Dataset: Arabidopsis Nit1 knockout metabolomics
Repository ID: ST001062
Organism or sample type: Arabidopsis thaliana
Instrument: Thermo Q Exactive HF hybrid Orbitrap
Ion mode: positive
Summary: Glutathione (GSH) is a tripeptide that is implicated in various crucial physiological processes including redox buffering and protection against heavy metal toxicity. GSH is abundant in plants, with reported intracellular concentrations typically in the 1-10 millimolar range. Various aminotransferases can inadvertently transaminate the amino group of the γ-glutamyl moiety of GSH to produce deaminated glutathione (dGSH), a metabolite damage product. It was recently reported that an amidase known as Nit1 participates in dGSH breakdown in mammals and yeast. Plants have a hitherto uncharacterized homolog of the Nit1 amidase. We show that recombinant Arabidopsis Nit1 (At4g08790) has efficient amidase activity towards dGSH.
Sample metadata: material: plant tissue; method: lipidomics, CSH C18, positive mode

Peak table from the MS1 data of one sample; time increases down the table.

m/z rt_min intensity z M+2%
268.2638 1.00 3.2e6 1 -
149.0235 1.00 2.7e6 - -
294.2642 1.00 7.9e5 1 -
277.2375 1.00 5.1e5 1 -
267.1859 1.02 2.4e6 - -
480.3536 1.02 1.5e6 1 7
457.2776 1.02 4.9e5 1 -
131.1292 1.03 1.0e6 - -
422.3745 1.03 9.1e5 1 -
267.1729 1.05 5.7e5 1 -
367.2458 1.05 4.6e5 1 -
520.3404 1.06 2.4e6 1 6
383.2584 1.08 1.4e6 1 5
478.2933 1.08 6.9e5 1 -
271.2271 1.09 5.7e5 1 -
599.4103 1.10 2.4e6 1 -
300.2900 1.11 9.5e5 1 -
286.2381 1.11 5.9e5 1 -
141.0005 1.11 2.4e6 - -
335.1257 1.11 2.2e6 1 -
351.0997 1.11 6.4e5 1 -
318.3006 1.12 2.3e6 1 -
537.3040 1.14 4.8e5 1 -
520.3405 1.14 3.2e6 1 6
184.0998 1.14 9.2e5 1 -
268.1941 1.15 2.3e6 - -
163.1330 1.15 1.4e6 - -
466.2935 1.15 8.7e5 1 -
185.1076 1.15 4.9e5 - -
478.2934 1.18 5.3e5 - -
397.2931 1.19 9.4e5 1 -
399.2511 1.20 8.6e5 1 -
357.3004 1.20 6.8e5 1 -
409.2741 1.21 3.2e6 1 7
317.1153 1.21 2.2e6 1 6
579.2935 1.21 2.2e6 1 -
366.2643 1.21 1.7e6 1 -
323.1970 1.21 4.7e5 - -
674.4403 1.23 2.8e6 1 9
292.2849 1.23 2.0e6 1 -
269.2091 1.23 9.9e5 1 -
308.2798 1.24 3.0e6 1 -
291.2533 1.24 1.6e6 1 -
156.1133 1.24 5.4e5 - -
383.2584 1.24 5.1e5 1 -
488.2753 1.25 2.9e6 1 -
510.2573 1.25 1.1e6 1 -
411.2513 1.25 5.7e5 1 -
418.3531 1.26 3.7e6 1 4
390.3218 1.26 2.2e6 1 -
355.2847 1.26 2.0e6 1 -
373.2952 1.26 1.6e6 1 -
1045.0775 1.32 3.7e6 2 -
502.3169 1.32 1.1e6 1 7
530.3484 1.32 8.7e5 1 8
485.2904 1.32 6.0e5 1 -
1045.3281 1.32 4.8e6 2 -
1044.8270 1.32 1.8e6 - -
690.4352 1.33 7.4e5 1 12
260.2377 1.33 5.7e5 1 -
1048.8315 1.35 1.0e6 2 -
1048.5811 1.35 9.8e5 2 -
272.2586 1.37 7.4e5 1 -
220.9346 1.37 4.8e5 - -
518.3224 1.39 6.3e5 1 -
672.4239 1.39 5.9e5 1 11
302.3057 1.40 4.7e5 1 -
409.2741 1.40 1.7e6 1 5
395.2772 1.41 2.8e6 1 3
141.0006 1.41 2.7e6 1 -
390.3218 1.41 1.3e6 1 -
454.2933 1.41 7.2e5 1 -
355.2846 1.41 5.9e5 - -
373.2952 1.41 5.6e5 1 -
418.3531 1.42 1.1e6 1 -
784.4767 1.42 5.3e5 1 14
332.3315 1.46 8.2e5 1 -
615.2458 1.47 7.0e5 1 23
305.2478 1.48 6.9e5 1 -
367.2635 1.49 3.6e6 1 4
349.2528 1.49 8.3e5 - -
149.0235 1.50 3.6e6 - -
300.2899 1.50 6.7e5 1 -
247.2094 1.50 8.8e5 1 -
375.3220 1.51 6.9e5 1 -
228.2325 1.52 1.3e6 1 -
403.2331 1.52 7.8e5 1 -
448.2909 1.52 5.9e5 1 -
619.4353 1.52 5.6e5 1 -
425.2149 1.52 5.5e5 1 -
261.2427 1.53 1.3e6 1 -
278.2693 1.53 7.4e5 1 -
522.3561 1.53 4.8e5 1 -
315.1748 1.54 5.2e5 1 -
678.4801 1.54 4.6e5 1 -
293.2477 1.55 8.7e5 1 -
214.1020 1.56 1.0e6 - -
676.4560 1.57 4.7e6 1 6
510.3560 1.57 4.2e6 1 6
583.4154 1.57 4.2e6 1 10
546.4008 1.57 1.0e6 1 -
590.4269 1.57 9.7e5 1 -
634.4529 1.57 7.0e5 1 -
698.4381 1.57 4.8e5 1 -
541.3720 1.58 5.2e5 1 -
502.3740 1.58 8.4e5 1 -
214.0742 1.58 5.4e5 - -
141.0005 1.59 3.0e6 1 -
370.2956 1.59 9.8e5 1 -
458.3481 1.59 8.0e5 1 -
414.3219 1.59 7.4e5 1 -
259.1476 1.59 5.5e5 - -
299.2584 1.60 9.3e5 1 -
242.2845 1.60 7.8e5 1 -
375.2510 1.60 6.9e5 1 -
344.3163 1.61 5.7e5 1 -
702.4717 1.62 3.2e6 1 10
784.4769 1.62 9.0e5 1 15
284.3314 1.62 8.7e5 1 -
617.4207 1.62 5.6e5 - -
330.2432 1.62 5.3e5 1 -
375.3220 1.62 9.9e5 1 -
634.4083 1.63 4.8e5 1 -
172.1334 1.63 4.5e5 - -
671.2725 1.64 8.2e5 1 23
654.4353 1.65 4.8e5 1 -
422.3116 1.65 1.2e6 1 -
314.2693 1.66 5.6e5 1 -
375.2685 1.67 2.4e6 1 5
427.2670 1.67 1.6e6 - -
532.4003 1.67 7.3e5 1 -
560.4317 1.67 6.1e5 1 -
450.3430 1.67 5.6e5 1 -
375.2511 1.68 4.2e6 1 -
270.3157 1.68 4.8e5 1 -
670.4303 1.68 4.5e5 1 -
370.2955 1.69 1.2e6 1 -
353.2688 1.69 5.8e5 1 -
660.4243 1.70 2.4e6 1 8
692.4506 1.70 2.0e6 1 9
682.4067 1.70 4.8e5 1 -
590.2972 1.71 5.5e5 1 41
600.3264 1.71 5.4e5 1 -
127.5864 1.72 6.9e5 - -
127.5894 1.72 4.5e5 - -
548.3118 1.73 5.6e5 - -
149.0235 1.74 4.3e6 - -
530.3487 1.74 8.1e5 1 -
485.2902 1.74 5.3e5 1 -
473.3631 1.74 4.7e5 1 -
174.1279 1.75 4.7e6 1 -
325.2351 1.75 4.6e5 1 -
639.4029 1.76 5.3e5 - -
718.4665 1.77 8.4e5 1 10
674.4403 1.78 7.9e5 1 10
286.3107 1.78 5.1e5 1 -
581.3997 1.78 4.8e5 - -
786.4926 1.80 9.2e5 1 14
331.1907 1.83 4.4e6 1 2
376.2486 1.83 2.4e6 1 3
353.1728 1.83 1.5e6 1 -
408.2303 1.83 1.2e6 1 -
251.0470 1.84 2.8e6 1 -
363.1723 1.84 7.7e5 1 -
676.4194 1.84 6.8e5 1 -
401.2844 1.84 6.7e5 1 -
812.5082 1.87 7.6e5 1 -
375.2686 1.87 5.7e5 1 -
424.3636 1.87 7.8e5 1 -
700.4559 1.87 4.7e5 1 -
380.3372 1.88 8.9e5 1 -
292.2847 1.88 6.1e5 1 -
336.3261 1.88 5.0e5 1 -
523.2463 1.89 2.1e6 1 8
337.2012 1.89 1.2e6 1 -
572.3954 1.89 1.2e6 1 19
336.3112 1.89 9.9e5 1 -
275.2584 1.89 7.6e5 1 -
666.4351 1.89 7.4e5 1 -
553.3276 1.89 4.6e5 1 -
319.2845 1.89 4.5e5 1 -
529.3278 1.90 1.4e6 - -
435.2896 1.90 1.1e6 1 -
770.4611 1.94 6.8e5 1 -
579.3663 1.96 2.3e6 1 8
602.4436 1.96 1.9e6 1 8
574.4110 1.96 1.8e6 1 9
479.3522 1.96 6.0e5 1 -
820.4745 1.97 6.2e5 1 13
507.2724 1.98 2.9e6 1 6
485.2904 1.98 2.4e6 1 6
639.4039 1.98 6.8e5 1 21
523.2463 1.98 5.3e5 1 -
285.2216 1.99 1.1e6 1 -
352.3214 1.99 7.5e5 1 -
786.4928 2.01 1.0e6 1 11
303.2322 2.01 6.0e5 1 -
439.3577 2.02 8.3e5 1 -
756.4452 2.04 7.3e5 1 14
618.4246 2.04 6.9e5 1 15
377.2665 2.04 5.0e5 1 -
259.2060 2.05 3.5e6 1 -
624.4113 2.05 1.6e6 - -
678.4719 2.05 5.2e5 1 -
704.4873 2.06 4.8e6 1 9
502.3168 2.07 5.9e5 1 -
141.0006 2.08 3.0e6 - -
163.1330 2.08 1.4e6 - -
530.3484 2.09 1.2e6 1 9
485.2902 2.09 6.8e5 1 -
570.4582 2.10 4.9e5 1 -
479.3526 2.11 2.0e6 1 6
537.3558 2.11 1.8e6 1 7
560.4324 2.11 6.5e5 1 -
300.2900 2.11 6.4e5 1 -
623.4080 2.12 3.4e6 - -
255.2321 2.12 1.2e6 1 -
524.3720 2.12 1.0e6 1 4
646.4847 2.12 5.1e5 1 -
377.2667 2.15 3.2e6 1 -
372.3113 2.15 8.3e5 1 -
526.4321 2.15 5.5e5 1 -
684.4223 2.16 1.6e6 1 7
706.4044 2.16 8.8e5 1 10
482.4059 2.16 4.9e5 1 -
600.4177 2.17 4.3e6 - -
181.1225 2.17 1.7e6 1 -
565.4048 2.18 3.4e6 1 11
283.2059 2.18 4.7e5 2 -
507.2722 2.20 5.6e5 1 -
485.2904 2.20 5.1e5 1 -
720.4822 2.22 1.5e6 1 10
581.3997 2.26 6.0e5 1 -
650.4401 2.27 6.0e5 1 -
163.1330 2.27 1.4e6 - -
482.4056 2.27 5.3e5 1 -
623.4078 2.28 3.7e6 1 12
646.4842 2.28 8.9e5 1 9
260.2377 2.28 8.4e5 1 -
438.3794 2.28 7.9e5 1 -
600.4175 2.29 4.7e6 - -
181.1224 2.29 3.0e6 1 -
801.4766 2.29 7.7e5 1 19
256.2637 2.30 2.7e6 1 -
394.3532 2.30 9.0e5 1 -
427.3033 2.30 8.0e5 1 -
350.3269 2.30 6.8e5 1 -
141.0006 2.31 3.3e6 - -
214.0803 2.31 1.2e6 - -
387.2798 2.31 7.6e5 1 -
678.4352 2.32 1.8e6 1 14
410.2629 2.32 4.7e5 1 -
530.3483 2.32 4.7e5 1 -
814.5237 2.33 1.9e6 1 13
702.4715 2.33 1.1e6 1 15
569.4032 2.33 9.7e5 1 -
1064.0951 2.33 8.0e5 2 -
507.2721 2.33 7.7e5 1 -
700.4174 2.33 5.9e5 1 -
420.3323 2.33 4.9e5 1 -
529.4109 2.33 4.8e5 1 -
485.2904 2.33 4.6e5 1 -
163.1330 2.33 1.5e6 - -
312.3627 2.37 1.6e6 1 -
1063.8446 2.37 7.5e5 - -
563.2660 2.38 8.9e5 1 -
424.2637 2.39 1.6e6 1 6
283.2058 2.39 8.1e5 2 -
360.3474 2.40 1.3e6 1 -
315.2897 2.40 8.4e5 1 -
265.2527 2.40 5.8e5 1 -
681.3668 2.40 5.7e5 1 56
799.4611 2.40 5.4e5 - -
150.3534 2.40 5.4e5 - -
354.3369 2.40 4.9e5 1 -
332.3160 2.40 4.5e5 - -
181.1224 2.40 3.7e6 1 -
772.4767 2.40 2.3e6 1 12
599.4103 2.40 2.2e6 - -
617.4206 2.40 1.6e6 - -
923.6175 2.40 6.6e5 2 -
794.4586 2.40 6.6e5 1 7
337.2715 2.40 5.1e5 1 -
691.3951 2.40 4.5e5 1 -
822.4902 2.42 2.3e6 1 12
497.3630 2.43 1.3e6 1 -
453.3555 2.43 1.1e6 1 -
413.3630 2.43 9.5e5 1 -
163.1330 2.44 1.4e6 - -
433.3105 2.44 6.0e5 1 -
415.2999 2.45 2.2e6 1 6
1064.3457 2.45 7.2e5 - -
353.2666 2.46 5.9e5 1 -
358.3320 2.46 5.4e5 1 -
302.1448 2.46 4.7e5 - -
660.4246 2.46 4.6e5 1 -
313.2740 2.46 9.5e5 1 -
330.3006 2.46 7.3e5 1 -
284.3314 2.47 9.8e5 1 -
301.1413 2.48 2.3e6 - -
430.3896 2.48 5.4e5 1 -
680.4873 2.49 3.7e6 1 8
702.4697 2.49 4.8e5 1 -
758.4613 2.51 2.0e6 1 15
354.3371 2.51 1.1e6 1 -
654.3327 2.51 9.0e5 1 -
399.3949 2.51 4.8e5 1 -
682.3646 2.51 4.5e5 1 -
513.3581 2.52 2.0e6 1 7
565.4047 2.53 1.3e6 1 10
181.1224 2.53 8.5e5 1 -
535.3400 2.53 6.9e5 1 -
848.5063 2.54 9.6e5 1 11
270.2794 2.55 6.7e5 1 -
234.2219 2.55 5.6e5 1 -
141.0005 2.56 3.3e6 - -
163.1330 2.57 1.6e6 - -
415.2370 2.57 6.4e5 - -
483.2248 2.57 6.4e5 1 -
421.3469 2.58 5.6e5 1 -
735.4865 2.58 5.6e5 1 38
683.5443 2.59 4.0e6 1 8
313.2739 2.59 3.7e6 1 -
481.3680 2.59 1.0e6 1 -
745.5151 2.59 9.7e5 1 -
802.5234 2.59 9.0e5 1 -
369.2405 2.59 8.2e5 1 -
140.0683 2.59 6.6e5 - -
239.2370 2.59 6.1e5 - -
660.4219 2.60 3.5e6 1 8
593.2766 2.60 1.3e6 1 -
682.4037 2.60 1.1e6 1 -
706.5026 2.60 7.2e5 1 -
618.4246 2.60 5.2e5 1 -
768.4817 2.60 5.9e5 1 -
851.6780 2.60 4.8e5 - -
421.2542 2.61 8.8e5 - -
679.4189 2.62 3.9e6 1 10
674.4638 2.62 2.2e6 1 11
695.3928 2.62 6.7e5 1 -
799.4615 2.62 4.8e5 1 -
801.4763 2.62 4.8e5 1 -
600.4175 2.63 3.3e6 - -
285.2216 2.63 8.1e5 1 -
639.4035 2.63 6.9e5 1 -
150.3535 2.63 6.8e5 - -
806.4588 2.63 2.3e6 1 13
828.4408 2.63 1.0e6 1 11
696.4820 2.65 1.4e6 1 10
214.0742 2.68 4.5e5 - -
282.2219 2.71 9.0e5 1 -
419.2774 2.71 5.3e5 1 -
131.1630 2.73 5.8e5 - -
520.2833 2.73 5.1e5 1 30
790.5242 2.74 7.1e5 1 13
666.4349 2.74 6.7e5 1 -
654.4351 2.75 3.7e6 1 9
676.4172 2.75 1.4e6 1 8
698.3991 2.75 5.1e5 1 -
623.4079 2.77 2.5e6 1 11
646.4846 2.77 9.8e5 1 11
565.4048 2.77 8.8e5 1 -
379.2824 2.77 8.6e5 1 -
678.4718 2.77 7.1e5 1 -
131.1630 2.80 5.9e5 - -
599.4104 2.82 3.8e6 - -
226.1805 2.83 4.6e6 1 -
408.3090 2.83 4.3e6 1 4
748.4770 2.83 3.3e6 1 10
270.2431 2.83 2.8e6 1 -
770.4592 2.83 1.0e6 1 14
244.1912 2.83 9.9e5 1 -
792.4410 2.83 5.7e5 1 -
227.2120 2.83 5.6e5 - -
430.3645 2.83 5.1e5 - -
250.1781 2.83 4.6e5 - -
208.1701 2.84 7.1e5 - -
473.4323 2.84 5.9e5 1 -
209.1541 2.84 4.9e5 - -
567.4208 2.87 9.5e5 1 -
565.4046 2.87 5.4e5 1 -
776.5084 2.87 1.4e6 1 24
374.3270 2.87 9.1e5 1 -
783.4664 2.87 8.7e5 1 -
357.3004 2.87 6.4e5 1 -
150.3536 2.87 5.6e5 - -
824.5456 2.89 1.6e6 1 12
163.1330 2.89 1.4e6 - -
636.4244 2.89 1.3e6 1 8
583.4372 2.90 6.6e5 1 -
623.4080 2.91 2.2e6 1 12
646.4845 2.91 4.7e5 1 -
435.3260 2.91 4.6e5 - -
324.2173 2.92 3.8e6 1 -
301.1413 2.92 3.3e6 - -
820.5507 2.92 5.0e5 - -
745.4896 2.92 4.8e5 1 -
801.4778 2.93 3.1e6 1 14
802.5240 2.93 2.1e6 1 12
796.5210 2.93 1.8e6 1 14
